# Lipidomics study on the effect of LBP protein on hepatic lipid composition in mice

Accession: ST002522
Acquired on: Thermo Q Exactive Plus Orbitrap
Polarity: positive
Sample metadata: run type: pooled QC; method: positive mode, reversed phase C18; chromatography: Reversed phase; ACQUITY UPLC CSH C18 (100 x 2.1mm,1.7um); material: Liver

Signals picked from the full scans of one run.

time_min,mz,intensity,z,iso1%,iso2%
20.62,834.606,3.4e5,-,-,-
20.64,838.843,4.8e5,-,-,-
20.66,430.916,2.7e6,-,-,-
20.68,226.953,4.2e6,-,-,-
20.68,498.904,1.8e6,1,8,-
20.68,634.880,9.0e5,-,-,-
20.68,702.868,7.8e5,1,11,-
20.68,440.872,6.4e5,-,-,-
20.71,424.899,7.0e5,-,-,-
20.71,508.860,4.6e5,-,-,-
20.71,576.847,3.7e5,-,-,-
20.73,560.875,3.5e5,-,-,-
20.75,492.887,5.3e5,-,-,-
20.77,902.821,1.1e7,1,62,-
20.77,904.835,8.5e6,1,54,25
20.77,897.734,6.0e6,1,59,27
20.77,872.775,5.9e6,1,63,-
20.77,895.719,5.1e6,1,57,-
20.77,901.808,4.1e6,-,-,-
20.77,898.790,3.7e6,1,59,-
20.77,846.759,2.5e6,-,-,-
20.77,930.852,2.3e6,1,62,-
20.77,922.790,2.1e6,1,52,-
20.77,926.819,1.9e6,1,61,-
20.77,924.804,1.9e6,1,54,-
20.77,928.836,1.8e6,1,63,-
20.77,893.704,1.7e6,1,66,-
20.77,923.749,1.7e6,1,58,-
20.77,896.775,1.6e6,1,51,-
20.77,932.866,1.4e6,1,52,24
20.77,921.734,1.4e6,-,-,-
20.77,870.760,1.3e6,1,56,-
20.77,871.717,1.0e6,1,56,-
20.77,919.719,1.0e6,1,54,-
20.77,761.593,9.5e5,-,-,-
20.77,853.806,9.2e5,-,-,-
20.77,870.708,8.5e5,-,-,-
20.77,920.775,8.5e5,1,57,-
20.77,304.896,8.1e5,-,-,-
20.77,943.719,7.5e5,-,-,-
20.77,950.821,6.9e5,1,52,-
20.77,867.689,6.7e5,-,-,-
20.77,788.618,5.9e5,-,-,-
20.77,822.759,5.7e5,1,59,-
20.77,834.605,5.3e5,-,-,-
20.77,958.884,5.2e5,1,66,-
20.77,862.790,5.1e5,-,-,-
20.77,948.806,5.0e5,-,-,-
20.77,952.836,4.9e5,-,-,-
20.77,1740.529,4.9e5,-,-,-
20.77,844.743,4.5e5,-,-,-
20.77,946.884,4.4e5,-,-,-
20.77,876.723,3.8e5,-,-,-
20.77,890.825,3.8e5,-,-,-
20.77,956.868,3.6e5,-,-,-
20.77,941.704,3.4e5,-,-,-
20.80,372.884,4.1e5,-,-,-
20.80,272.946,3.4e5,-,-,-
21.06,760.589,5.7e6,1,45,13
21.06,758.574,5.4e6,1,48,-
21.06,786.605,4.2e6,1,49,30
21.06,782.574,3.4e6,1,49,-
21.06,806.574,3.2e6,1,53,-
21.06,810.605,2.7e6,1,54,-
21.06,784.589,1.9e6,1,44,-
21.06,812.619,1.3e6,1,40,-
21.06,834.605,8.6e5,1,59,-
21.06,787.672,7.7e5,-,-,-
21.06,780.557,7.0e5,-,-,-
21.06,832.590,6.6e5,1,51,-
21.06,756.558,6.4e5,-,-,-
21.06,734.574,5.8e5,-,-,-
21.06,815.704,4.3e5,-,-,-
21.08,902.821,4.5e6,1,63,-
21.08,904.836,3.6e6,1,55,24
21.08,900.806,2.9e6,1,65,-
21.08,872.775,2.9e6,1,64,-
21.08,898.790,1.5e6,1,67,-
21.08,846.759,1.2e6,1,63,-
21.08,877.736,1.2e6,1,63,-
21.08,905.762,9.5e5,-,-,-
21.08,928.836,9.5e5,1,53,-
21.08,853.730,9.3e5,1,67,-
21.08,924.805,8.9e5,1,51,-
21.08,930.852,8.4e5,1,61,-
21.08,922.791,8.4e5,1,47,-
21.08,768.558,8.0e5,1,49,-
21.08,926.820,7.9e5,1,70,-
21.08,896.775,7.4e5,1,46,-
21.08,870.760,5.6e5,1,54,-
21.08,851.717,5.1e5,1,53,-
21.08,880.827,3.8e5,-,-,-
21.08,927.744,3.7e5,1,68,-
21.59,758.574,1.0e6,1,46,-
21.59,760.589,8.9e5,1,43,-
21.59,782.574,6.1e5,1,52,-
21.59,784.589,3.6e5,-,-,-
21.85,758.574,9.0e5,1,50,-
21.85,760.589,7.7e5,1,45,-
22.30,758.574,4.0e5,-,-,-
22.43,758.574,6.1e5,1,49,-
22.43,760.589,5.1e5,1,49,-
22.43,782.574,3.9e5,1,56,-
22.43,806.574,3.7e5,1,54,-
22.43,786.605,3.5e5,-,-,-
22.62,758.574,8.9e5,1,45,-
22.62,760.589,7.4e5,1,47,-
22.62,782.574,6.5e5,1,51,-
22.62,806.574,6.2e5,1,42,-
22.62,786.605,4.6e5,-,-,-
22.62,810.606,3.4e5,1,51,-
22.74,758.574,4.3e5,-,-,-
22.90,758.575,5.1e5,1,42,-
22.90,760.589,3.7e5,1,49,-
23.62,758.574,6.3e5,1,48,-
23.62,760.589,5.1e5,1,45,-
23.62,782.574,4.6e5,1,44,-
